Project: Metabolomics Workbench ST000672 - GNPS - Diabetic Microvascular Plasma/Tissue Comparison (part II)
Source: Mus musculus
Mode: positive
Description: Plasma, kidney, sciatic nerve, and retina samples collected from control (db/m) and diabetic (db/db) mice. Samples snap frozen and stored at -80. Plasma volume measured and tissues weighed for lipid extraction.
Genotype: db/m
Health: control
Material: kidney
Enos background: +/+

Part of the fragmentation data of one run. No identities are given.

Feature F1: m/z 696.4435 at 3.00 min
dominant [over 30%] at m/z 477.3534 / 618.3740 / 696.4340.
minor [up to 10%] at m/z 555.3986 / 678.4142.

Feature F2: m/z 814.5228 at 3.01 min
dominant [over 30%] at m/z 814.5258.
intermediate [10 to 30%] at m/z 184.0727 / 796.5230.
minor [up to 10%] at m/z 341.3082 / 619.4724 / 629.5011 / 655.4808 / 673.4985 / 712.4442 / 712.4724 / 726.4543 / 737.4907 / 754.4249 / 755.5010 / 756.4996 / 770.5245 / 778.4853 / 779.5219.

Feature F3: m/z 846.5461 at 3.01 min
dominant [over 30%] at m/z 846.5415.
intermediate [10 to 30%] at m/z 184.0726 / 828.5275.
minor [up to 10%] at m/z 341.3063 / 646.3953 / 669.4673 / 687.4879 / 705.4991 / 746.4634 / 758.4567 / 784.5534 / 792.4896 / 794.5369 / 810.5077 / 812.5409.

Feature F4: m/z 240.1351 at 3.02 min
dominant [over 30%] at m/z 127.0851 / 198.1211 / 240.1387.
intermediate [10 to 30%] at m/z 85.0418 / 223.1130.
minor [up to 10%] at m/z 59.0539 / 84.0803 / 139.0099 / 156.0747 / 157.9805 / 198.0859.

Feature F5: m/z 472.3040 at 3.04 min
dominant [over 30%] at m/z 184.0726 / 472.3019.
minor [up to 10%] at m/z 88.1087 / 124.9985 / 145.0983 / 196.0930 / 313.2617 / 313.2791 / 353.1825 / 442.2666 / 464.3430.

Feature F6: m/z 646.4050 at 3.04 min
dominant [over 30%] at m/z 505.3874 / 646.4056.
intermediate [10 to 30%] at m/z 341.3047.
minor [up to 10%] at m/z 165.0904 / 395.3159.

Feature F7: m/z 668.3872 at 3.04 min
dominant [over 30%] at m/z 668.3867.
intermediate [10 to 30%] at m/z 527.3651 / 625.3417.
minor [up to 10%] at m/z 184.0751 / 324.2404 / 443.2630 / 485.3617 / 511.3973 / 527.4018 / 529.9764 / 545.3756 / 607.3436 / 608.3558 / 608.3806 / 609.3467 / 609.4011 / 625.3749 / 650.3896.

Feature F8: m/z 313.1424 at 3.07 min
dominant [over 30%] at m/z 91.0542 / 149.0237 / 205.0881 / 313.1471.
minor [up to 10%] at m/z 121.0242 / 228.1395 / 239.0654 / 271.1600.

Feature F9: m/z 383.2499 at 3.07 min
dominant [over 30%] at m/z 323.2242.
intermediate [10 to 30%] at m/z 309.2036 / 365.3196.
minor [up to 10%] at m/z 322.9826 / 323.2971.

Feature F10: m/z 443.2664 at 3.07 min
dominant [over 30%] at m/z 309.2088 / 323.2258 / 443.2659.
intermediate [10 to 30%] at m/z 383.2430.
minor [up to 10%] at m/z 383.2611 / 384.2592 / 408.3914.

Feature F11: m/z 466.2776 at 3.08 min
dominant [over 30%] at m/z 466.2781.
intermediate [10 to 30%] at m/z 294.3182.
minor [up to 10%] at m/z 187.0218 / 204.0507 / 239.1458 / 263.2380 / 286.0955 / 300.1017 / 312.1138 / 312.3259 / 314.1068 / 328.1478 / 342.1493 / 354.1529 / 384.1887 / 406.2309 / 449.3653 / 449.3929.

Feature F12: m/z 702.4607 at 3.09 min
dominant [over 30%] at m/z 702.4650.
intermediate [10 to 30%] at m/z 184.0739 / 543.4103.
minor [up to 10%] at m/z 519.3903 / 561.4121 / 643.4017 / 684.4169.

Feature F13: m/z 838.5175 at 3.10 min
dominant [over 30%] at m/z 184.0733 / 820.5482.
intermediate [10 to 30%] at m/z 802.5403.
minor [up to 10%] at m/z 835.8792.

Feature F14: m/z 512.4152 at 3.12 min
dominant [over 30%] at m/z 512.4101.
intermediate [10 to 30%] at m/z 327.2029 / 495.3887.
minor [up to 10%] at m/z 89.0641 / 133.0839 / 177.1156 / 184.0778 / 283.1657 / 327.1875 / 417.3437 / 452.2560 / 494.3952.

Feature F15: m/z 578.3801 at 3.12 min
dominant [over 30%] at m/z 184.0767 / 294.3128 / 392.2915 / 466.3262 / 578.3848.
intermediate [10 to 30%] at m/z 198.0519 / 312.3253 / 437.3300 / 448.3191.
minor [up to 10%] at m/z 310.0902 / 312.3486 / 313.2735 / 448.3041.

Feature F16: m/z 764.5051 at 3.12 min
dominant [over 30%] at m/z 184.0724 / 686.4382.
intermediate [10 to 30%] at m/z 623.4973.
minor [up to 10%] at m/z 480.2291 / 704.4081 / 704.4539 / 704.4816 / 705.4001 / 706.4653 / 746.4397 / 746.4649 / 746.4926.

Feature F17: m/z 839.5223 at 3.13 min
dominant [over 30%] at m/z 184.0721 / 821.5494.
intermediate [10 to 30%] at m/z 185.0762 / 803.5306.
minor [up to 10%] at m/z 821.4797.

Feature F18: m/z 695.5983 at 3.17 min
dominant [over 30%] at m/z 351.3083 / 695.5961.

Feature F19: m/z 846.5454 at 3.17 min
dominant [over 30%] at m/z 846.5421.
intermediate [10 to 30%] at m/z 184.0730 / 828.5339.
minor [up to 10%] at m/z 341.3043 / 605.4041 / 646.4055 / 669.4775 / 702.4408 / 705.4919 / 728.4487 / 740.4483 / 758.4524 / 794.5350 / 810.4849 / 810.5149 / 812.5300.

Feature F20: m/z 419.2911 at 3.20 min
dominant [over 30%] at m/z 184.0740 / 419.2905.
minor [up to 10%] at m/z 86.0982 / 125.0009 / 157.0976.

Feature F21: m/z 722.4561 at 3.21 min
dominant [over 30%] at m/z 503.3705 / 644.3860.
intermediate [10 to 30%] at m/z 184.0724.
minor [up to 10%] at m/z 539.3978 / 662.3792 / 663.3842 / 663.4059 / 704.4423 / 704.4808.

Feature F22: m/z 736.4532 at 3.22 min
dominant [over 30%] at m/z 736.4477.
intermediate [10 to 30%] at m/z 553.3877 / 677.3749.
minor [up to 10%] at m/z 184.0760 / 678.4932 / 718.4919.

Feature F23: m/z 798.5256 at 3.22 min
dominant [over 30%] at m/z 798.5221.
intermediate [10 to 30%] at m/z 184.0731 / 780.5106.
minor [up to 10%] at m/z 391.2857 / 639.5084 / 739.4503 / 740.4843 / 762.5029.

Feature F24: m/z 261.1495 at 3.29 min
dominant [over 30%] at m/z 98.9767 / 140.0066 / 159.0336 / 219.1009.
intermediate [10 to 30%] at m/z 99.9784 / 141.0046 / 159.9969 / 160.0361 / 160.0450 / 177.0787 / 201.0278.
minor [up to 10%] at m/z 139.0083 / 141.0408 / 220.0986 / 244.1401 / 261.1487.

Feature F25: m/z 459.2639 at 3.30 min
dominant [over 30%] at m/z 347.1376 / 403.2047 / 459.2674.
intermediate [10 to 30%] at m/z 291.0792.
minor [up to 10%] at m/z 184.0715 / 376.1511 / 399.2497 / 399.3018.

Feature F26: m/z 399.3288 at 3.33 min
dominant [over 30%] at m/z 399.3234.
intermediate [10 to 30%] at m/z 299.1602 / 338.9659 / 381.3138.
minor [up to 10%] at m/z 59.0635 / 88.1136 / 131.0893 / 175.1062 / 180.9783 / 184.0708 / 193.1954 / 199.0717 / 245.2262 / 251.1794 / 256.9652 / 353.3413 / 363.3083 / 382.3063.

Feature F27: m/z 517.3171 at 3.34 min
dominant [over 30%] at m/z 517.3176.
intermediate [10 to 30%] at m/z 59.0628 / 184.0771 / 281.0668 / 397.2540.
minor [up to 10%] at m/z 100.1125 / 184.0664 / 314.2739 / 413.2138 / 457.2089 / 457.2889 / 482.3979.

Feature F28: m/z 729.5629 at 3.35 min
dominant [over 30%] at m/z 413.2657.
intermediate [10 to 30%] at m/z 184.0739.
minor [up to 10%] at m/z 339.2852.

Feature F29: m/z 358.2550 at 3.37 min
dominant [over 30%] at m/z 358.2536.
intermediate [10 to 30%] at m/z 341.0959.
minor [up to 10%] at m/z 87.0444 / 152.0629 / 174.0377 / 229.0397 / 256.9643 / 298.3105 / 341.3216.

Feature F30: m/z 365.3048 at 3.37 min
dominant [over 30%] at m/z 365.3018.
intermediate [10 to 30%] at m/z 245.2259 / 324.3134.
minor [up to 10%] at m/z 88.1136 / 109.1049 / 125.0352 / 135.1142 / 209.1607 / 222.1203 / 282.1488 / 305.0148 / 305.2046 / 348.2969.

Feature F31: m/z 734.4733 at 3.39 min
dominant [over 30%] at m/z 734.4644.
intermediate [10 to 30%] at m/z 551.4072 / 675.3992.
minor [up to 10%] at m/z 184.0750 / 327.0808 / 732.1232.

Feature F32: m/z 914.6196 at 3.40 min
dominant [over 30%] at m/z 856.5646.
intermediate [10 to 30%] at m/z 184.0729 / 838.5510 / 896.5653.
minor [up to 10%] at m/z 878.5614.

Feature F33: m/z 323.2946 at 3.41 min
dominant [over 30%] at m/z 98.9790 / 123.1157 / 203.0266 / 240.1617 / 262.9808 / 263.2517 / 281.1984 / 305.2909.
intermediate [10 to 30%] at m/z 113.0666 / 127.0858 / 137.0959 / 139.0196 / 153.1193 / 159.0277 / 239.1490 / 239.1959 / 240.1458 / 281.1600.

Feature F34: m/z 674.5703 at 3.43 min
dominant [over 30%] at m/z 284.2944 / 391.2795 / 533.4147 / 674.5658.
intermediate [10 to 30%] at m/z 149.0229 / 184.0760.
minor [up to 10%] at m/z 167.0335 / 284.2106 / 341.2973 / 515.3959 / 533.3810 / 545.3041 / 615.4005 / 656.3754 / 656.4489.

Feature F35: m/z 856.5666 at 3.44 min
dominant [over 30%] at m/z 856.5605.
intermediate [10 to 30%] at m/z 184.0726 / 838.5530.
minor [up to 10%] at m/z 698.4741 / 715.5101 / 770.4930 / 780.5168 / 794.5670 / 798.5189 / 810.5256 / 820.5360 / 822.5475.

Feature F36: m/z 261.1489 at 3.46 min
dominant [over 30%] at m/z 98.9759 / 99.9811 / 139.9988 / 141.0068 / 159.0363 / 160.0370.
intermediate [10 to 30%] at m/z 141.0407 / 159.9939 / 201.0964.
minor [up to 10%] at m/z 139.0046 / 153.1253 / 158.9908 / 159.0018 / 220.0500.

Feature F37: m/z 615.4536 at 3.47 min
dominant [over 30%] at m/z 615.4515.
intermediate [10 to 30%] at m/z 606.9413.
minor [up to 10%] at m/z 89.0595 / 124.0817 / 131.0743 / 133.0859 / 177.1126 / 221.1334 / 265.1603 / 385.3596 / 413.2629 / 420.3063 / 472.2849 / 480.7957 / 547.3328 / 580.3714 / 591.3426 / 607.4408.

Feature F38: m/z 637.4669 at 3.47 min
dominant [over 30%] at m/z 637.4641.
intermediate [10 to 30%] at m/z 628.9495.
minor [up to 10%] at m/z 89.0572 / 133.0857 / 177.1111 / 184.0684 / 184.0780 / 185.0756 / 221.1396 / 265.1597 / 341.3385 / 353.2175 / 385.3809 / 413.2722 / 496.4245 / 577.1915 / 577.3542 / 629.4525.

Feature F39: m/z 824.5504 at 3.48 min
dominant [over 30%] at m/z 824.5410.
intermediate [10 to 30%] at m/z 184.0721 / 766.4902 / 806.5508.
minor [up to 10%] at m/z 639.4986 / 641.4719 / 663.4248 / 664.4420 / 683.4841 / 764.4783 / 765.4585 / 788.5336 / 788.5704 / 790.5352 / 806.4647 / 806.4941.

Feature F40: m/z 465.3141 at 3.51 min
dominant [over 30%] at m/z 184.0746 / 465.3128.
minor [up to 10%] at m/z 74.0967 / 124.9993 / 136.0850 / 196.0936 / 200.1044 / 257.0353 / 295.1758 / 376.2503 / 424.3226 / 448.0958.

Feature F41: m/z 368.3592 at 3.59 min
dominant [over 30%] at m/z 59.0631 / 309.2769.
intermediate [10 to 30%] at m/z 84.0788 / 88.1137 / 95.0877 / 102.1224 / 133.0995 / 226.1241 / 310.3066 / 320.2829 / 333.3385 / 350.3085 / 351.1974 / 351.3205.
minor [up to 10%] at m/z 146.1073 / 281.2152 / 309.2944 / 326.1852.

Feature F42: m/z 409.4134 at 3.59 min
dominant [over 30%] at m/z 149.0238 / 150.0263 / 392.2876.
intermediate [10 to 30%] at m/z 167.0328 / 168.0378.
minor [up to 10%] at m/z 71.0881 / 100.1116 / 262.1519 / 279.1610 / 280.1604.

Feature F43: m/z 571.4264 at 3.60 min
dominant [over 30%] at m/z 571.4257.
intermediate [10 to 30%] at m/z 89.0624 / 133.0876 / 341.3373 / 413.2649 / 562.9099 / 562.9354.
minor [up to 10%] at m/z 89.0727 / 177.1086 / 177.1212 / 181.0936 / 184.0716 / 221.1395 / 385.3611 / 385.3752 / 436.7630 / 460.0252 / 563.4056.

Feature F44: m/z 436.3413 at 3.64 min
dominant [over 30%] at m/z 149.0226 / 391.2829 / 436.3378.
intermediate [10 to 30%] at m/z 279.1547 / 385.3440 / 419.3712.
minor [up to 10%] at m/z 71.0863 / 113.1347 / 167.0321 / 184.0713 / 261.1443 / 367.3423.

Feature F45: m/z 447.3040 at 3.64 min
dominant [over 30%] at m/z 184.0719 / 447.3017.
intermediate [10 to 30%] at m/z 412.2420 / 430.2539.
minor [up to 10%] at m/z 86.0979 / 117.0685 / 125.0020 / 348.3216 / 397.3515 / 429.3782.

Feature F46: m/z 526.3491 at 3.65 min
dominant [over 30%] at m/z 59.0642 / 385.2721 / 526.3549.
intermediate [10 to 30%] at m/z 468.2963.
minor [up to 10%] at m/z 184.0805 / 385.2977.

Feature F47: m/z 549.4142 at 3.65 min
dominant [over 30%] at m/z 317.1057 / 489.2497 / 540.9042 / 549.4155.
intermediate [10 to 30%] at m/z 204.9783 / 377.1303.
minor [up to 10%] at m/z 184.0736 / 273.1101 / 317.1418 / 353.2122 / 406.2396 / 507.2598 / 540.8786.

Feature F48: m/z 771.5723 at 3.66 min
dominant [over 30%] at m/z 413.2647.
intermediate [10 to 30%] at m/z 771.5634.
minor [up to 10%] at m/z 381.2932 / 612.4688 / 753.4802.

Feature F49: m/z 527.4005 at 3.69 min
dominant [over 30%] at m/z 527.4030.
intermediate [10 to 30%] at m/z 59.0642 / 133.0847 / 384.2337 / 386.2764 / 518.8802.
minor [up to 10%] at m/z 89.0581 / 221.1415 / 265.1755 / 392.7503 / 467.2558 / 467.3535 / 492.3731 / 496.8746 / 510.3465 / 510.3707 / 518.9261 / 519.4047.

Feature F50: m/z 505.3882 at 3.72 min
dominant [over 30%] at m/z 496.8782 / 505.3859.
intermediate [10 to 30%] at m/z 445.2544.
minor [up to 10%] at m/z 59.0659 / 89.0639 / 114.0916 / 115.0835 / 133.0865 / 177.1153 / 184.0703 / 324.2275 / 341.3495 / 403.3694 / 446.2571 / 447.3043.

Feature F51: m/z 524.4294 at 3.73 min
dominant [over 30%] at m/z 184.0730 / 506.3572 / 524.4283.
intermediate [10 to 30%] at m/z 104.1075 / 270.2798 / 506.4158.
minor [up to 10%] at m/z 116.1053 / 125.0004 / 313.2719 / 341.3082 / 506.3304 / 522.6711 / 522.7034.

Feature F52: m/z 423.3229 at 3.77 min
dominant [over 30%] at m/z 423.3223.
intermediate [10 to 30%] at m/z 88.1141 / 184.0716 / 363.2608.
minor [up to 10%] at m/z 59.0693 / 124.9962 / 127.1116 / 150.0266 / 225.0702 / 258.9758 / 324.3304 / 363.0256 / 363.3228.

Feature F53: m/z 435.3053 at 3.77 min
dominant [over 30%] at m/z 184.0741 / 435.3001.
intermediate [10 to 30%] at m/z 100.1123 / 125.0001.
minor [up to 10%] at m/z 88.1139 / 117.0756 / 138.0971 / 184.0968 / 204.1335 / 313.2627 / 334.2088 / 352.1945 / 354.3290 / 375.2661 / 395.3210 / 414.2862.

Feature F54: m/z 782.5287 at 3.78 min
dominant [over 30%] at m/z 764.5185 / 782.5256.
intermediate [10 to 30%] at m/z 184.0730.
minor [up to 10%] at m/z 641.4852 / 641.5119.

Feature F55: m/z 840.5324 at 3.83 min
dominant [over 30%] at m/z 184.0726 / 822.5513.
intermediate [10 to 30%] at m/z 804.5412.
minor [up to 10%] at m/z 185.0761 / 482.3586 / 681.5096 / 699.5117 / 781.4508 / 782.5215 / 806.5533.

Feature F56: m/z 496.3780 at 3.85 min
dominant [over 30%] at m/z 184.0732 / 453.3312 / 478.3624.
intermediate [10 to 30%] at m/z 104.1091 / 258.1182 / 283.1811 / 355.3570 / 414.2468 / 414.2674 / 414.2875 / 455.2786 / 461.3914 / 478.3248 / 479.3839.
minor [up to 10%] at m/z 71.0905 / 324.3574 / 453.3557 / 455.3554.

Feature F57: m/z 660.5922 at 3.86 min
dominant [over 30%] at m/z 270.3156 / 660.5903.

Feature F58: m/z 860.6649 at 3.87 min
dominant [over 30%] at m/z 470.3081 / 677.4731 / 801.4644 / 860.6574.
minor [up to 10%] at m/z 184.0729 / 216.0493 / 659.4607 / 772.4474 / 842.5333 / 842.5801 / 843.6390.

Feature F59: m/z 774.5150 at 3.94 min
dominant [over 30%] at m/z 774.5098.
intermediate [10 to 30%] at m/z 184.0731 / 591.4364 / 715.4295 / 740.5217 / 756.5128.
minor [up to 10%] at m/z 615.4893 / 633.4974 / 656.4304 / 686.4382 / 738.4935.

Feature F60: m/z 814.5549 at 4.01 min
dominant [over 30%] at m/z 184.0732 / 655.4861 / 673.4997 / 780.5486 / 796.5377.
intermediate [10 to 30%] at m/z 341.3051 / 778.5096.
minor [up to 10%] at m/z 315.1940 / 395.3141 / 637.4808 / 714.4690 / 811.9346.
